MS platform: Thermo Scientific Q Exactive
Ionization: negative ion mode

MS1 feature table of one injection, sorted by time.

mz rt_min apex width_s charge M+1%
136.999 1.45 4.3e4 62 - -
126.950 1.45 4.0e4 10 - -
165.019 1.46 1.5e5 76 - -
137.010 1.46 4.3e4 68 - -
236.953 1.48 1.0e5 44 - -
119.976 1.48 9.8e4 67 - -
248.973 1.48 7.0e4 56 - -
252.978 1.49 6.9e4 17 - -
300.870 1.49 6.1e4 25 - -
121.004 1.49 5.9e4 52 - -
254.882 1.49 5.7e4 44 - -
95.952 1.49 4.9e4 56 - -
257.925 1.49 4.8e4 24 - -
116.894 1.49 4.7e4 27 - -
115.933 1.49 4.5e4 71 - -
210.931 1.50 3.6e5 41 - -
336.898 1.50 2.7e5 19 1 22
194.906 1.50 2.3e5 71 - -
147.946 1.50 1.8e5 49 - -
250.981 1.50 1.7e5 41 - -
144.045 1.50 1.5e5 98 - -
80.917 1.50 1.5e5 70 - -
286.912 1.50 1.1e5 37 - -
278.000 1.50 1.1e5 79 - -
166.014 1.50 1.1e5 68 - -
209.934 1.50 1.0e5 27 1 12
137.986 1.50 8.7e4 80 - -
173.957 1.50 8.1e4 15 1 12
313.931 1.50 7.1e4 63 1 19
105.960 1.50 7.1e4 63 - -
360.935 1.50 6.3e4 20 - -
200.119 1.50 5.4e4 87 - -
252.884 1.50 5.3e4 53 - -
272.883 1.50 5.2e4 42 - -
339.927 1.50 4.6e4 24 - -
288.909 1.50 4.5e4 32 - -
237.950 1.50 4.5e4 28 - -
144.020 1.50 4.1e4 53 - -
440.872 1.50 4.0e4 28 1 43
196.994 1.51 3.9e5 16 - -
276.931 1.51 2.4e5 31 - -
300.968 1.51 2.1e5 28 - -
258.921 1.51 1.9e5 25 - -
232.979 1.51 1.6e5 32 - -
232.924 1.51 1.0e5 40 - -
149.944 1.51 7.4e4 44 - -
335.902 1.51 7.1e4 19 - -
299.971 1.51 5.4e4 24 - -
174.954 1.51 5.3e4 24 - -
221.030 1.51 4.1e4 67 - -
103.957 1.51 4.1e4 48 - -
340.924 1.51 4.1e4 28 - -
197.994 1.51 3.9e4 14 - -
222.990 1.52 8.7e4 34 - -
71.013 1.54 6.5e4 85 - -
131.071 1.54 4.1e4 32 - -
77.015 1.54 3.9e4 29 - -
105.038 1.57 4.9e4 28 - -
150.002 1.57 4.8e4 50 - -
123.056 1.58 4.2e4 68 - -
116.071 1.59 3.5e5 29 - -
111.020 1.59 1.7e5 33 1 6
143.071 1.59 9.1e4 37 - -
169.087 1.59 6.9e4 30 - -
102.056 1.59 6.5e4 38 - -
110.036 1.59 4.7e4 38 - -
137.035 1.59 4.7e4 44 - -
128.035 1.59 4.5e4 38 - -
115.040 1.60 3.4e5 39 1 7
109.040 1.60 6.7e4 56 - -
136.040 1.60 5.7e4 58 - -
118.041 1.60 5.2e4 35 - -
119.035 1.60 5.0e4 15 - -
164.071 1.60 4.5e4 25 - -
92.034 1.60 4.1e4 28 - -
72.009 1.60 4.0e4 69 - -
157.087 1.61 7.6e4 37 - -
94.030 1.61 5.5e4 64 - -
167.065 1.61 4.3e4 31 - -
112.040 1.61 3.8e4 44 - -
173.957 1.62 5.1e4 10 - -
125.035 1.62 3.9e4 51 - -
114.019 1.65 4.2e4 55 - -
146.024 1.66 1.9e5 73 - -
111.009 1.69 7.8e4 71 - -
74.024 1.70 3.9e4 31 - -
114.897 1.74 5.9e4 7 - -
119.035 1.78 4.8e4 9 - -
173.957 1.78 4.4e4 3 - -
114.976 1.82 6.6e4 7 - -
173.957 1.88 5.3e4 5 - -
119.035 1.91 4.6e4 14 - -
114.897 1.95 6.3e4 9 - -
298.943 1.97 2.3e5 8 - -
489.277 1.97 1.7e5 9 1 30
173.957 1.97 5.1e4 8 - -
98.949 1.98 9.2e4 11 - -
473.282 2.02 9.4e4 9 1 30
114.975 2.02 5.8e4 7 - -
307.195 2.02 5.5e4 8 1 18
98.956 2.02 4.9e4 10 - -
309.174 2.02 4.6e4 9 - -
439.113 2.02 4.6e4 8 - -
337.205 2.02 4.3e4 8 - -
486.285 2.03 1.4e5 8 - -
547.282 2.06 4.2e4 7 1 38
218.979 2.06 4.1e4 9 - -
339.200 2.07 3.6e5 9 1 20
250.145 2.07 1.2e5 9 1 14
499.149 2.08 5.7e4 9 1 25
158.987 2.08 5.3e4 10 - -
328.065 2.08 4.4e4 9 - -
172.991 2.09 7.8e4 10 - -
485.133 2.09 6.7e4 9 1 21
489.101 2.09 4.4e4 7 - -
176.909 2.09 4.1e4 11 - -
297.153 2.10 2.8e5 9 1 18
148.906 2.10 2.4e5 17 - -
283.110 2.12 1.3e5 7 1 14
114.976 2.13 5.0e4 6 - -
156.012 2.16 4.9e4 9 - -
213.964 2.17 6.5e4 10 - -
188.905 2.18 7.5e4 28 - -
243.992 2.18 5.2e4 11 - -
173.957 2.19 5.5e4 26 - -
114.897 2.26 4.7e4 13 - -
114.976 2.27 4.3e4 7 - -
239.129 2.28 5.2e4 8 - -
248.080 2.29 1.0e5 5 2 22
126.953 2.29 1.0e5 4 - -
126.859 2.31 4.2e4 16 - -
179.038 2.33 3.5e5 54 - -
181.017 2.34 4.2e4 10 - -
367.358 2.35 5.5e4 7 1 32
137.024 2.36 6.8e4 19 - -
93.034 2.36 5.9e4 68 - -
82.954 2.37 1.1e5 10 - -
84.951 2.38 4.3e4 9 - -
246.007 2.39 1.2e5 7 - -
339.326 2.39 8.9e4 6 1 26
87.045 2.40 1.5e5 37 - -
91.022 2.40 8.9e4 3 - -
91.022 2.42 2.5e5 2 - -
132.868 2.42 2.4e5 11 - -
169.833 2.42 1.5e5 23 - -
171.832 2.42 6.0e4 15 - -
343.285 2.43 3.1e5 5 1 21
224.028 2.43 2.7e5 3 - -
567.535 2.43 1.5e5 4 1 45
255.359 2.43 7.1e4 4 - -
297.279 2.43 6.4e4 5 - -
329.269 2.43 4.5e4 5 - -
379.252 2.44 2.6e5 5 1 17
224.803 2.45 6.4e4 21 - -
160.914 2.45 4.8e4 8 - -
371.077 2.45 4.4e4 5 - -
155.874 2.45 4.0e4 8 - -
167.037 2.46 3.7e5 3 - -
539.503 2.46 3.6e5 5 1 29
225.025 2.46 3.0e5 3 - -
279.233 2.46 2.8e5 6 1 23
256.368 2.46 9.8e4 7 - -
915.596 2.46 6.5e4 8 - -
136.863 2.46 6.4e4 15 - -
250.019 2.46 5.7e4 12 - -
145.040 2.46 5.6e4 21 - -
267.232 2.46 4.2e4 4 - -
351.220 2.47 4.2e5 5 1 16
253.217 2.47 1.3e5 5 - -
238.941 2.47 1.3e5 8 - -
221.104 2.47 1.2e5 77 - -
74.990 2.47 1.0e5 3 - -
138.056 2.47 4.6e4 11 - -
138.953 2.47 4.1e4 19 - -
511.472 2.48 3.8e5 5 1 40
182.046 2.48 1.8e5 10 - -
773.587 2.48 1.8e5 5 1 57
129.092 2.48 1.1e5 69 - -
164.973 2.48 1.0e5 8 - -
339.927 2.48 8.6e4 12 - -
393.241 2.48 7.1e4 6 - -
529.072 2.48 7.0e4 6 1 40
86.025 2.48 6.8e4 34 - -
312.901 2.48 6.2e4 6 - -
106.041 2.48 6.1e4 42 - -
177.996 2.48 6.0e4 9 - -
301.238 2.48 5.8e4 6 - -
209.129 2.48 5.4e4 5 - -
187.097 2.48 3.9e4 6 - -
894.204 2.49 1.2e5 6 1 61
820.186 2.49 1.1e5 6 1 66
165.108 2.49 9.6e4 5 - -
669.530 2.49 8.5e4 7 1 48
529.847 2.49 7.3e4 2 1 30
313.253 2.49 5.8e4 3 - -
258.240 2.49 5.4e4 5 - -
875.535 2.49 4.8e4 3 - -
113.035 2.49 4.2e4 66 - -
337.236 2.49 4.1e4 4 - -
697.291 2.50 2.0e5 7 - -
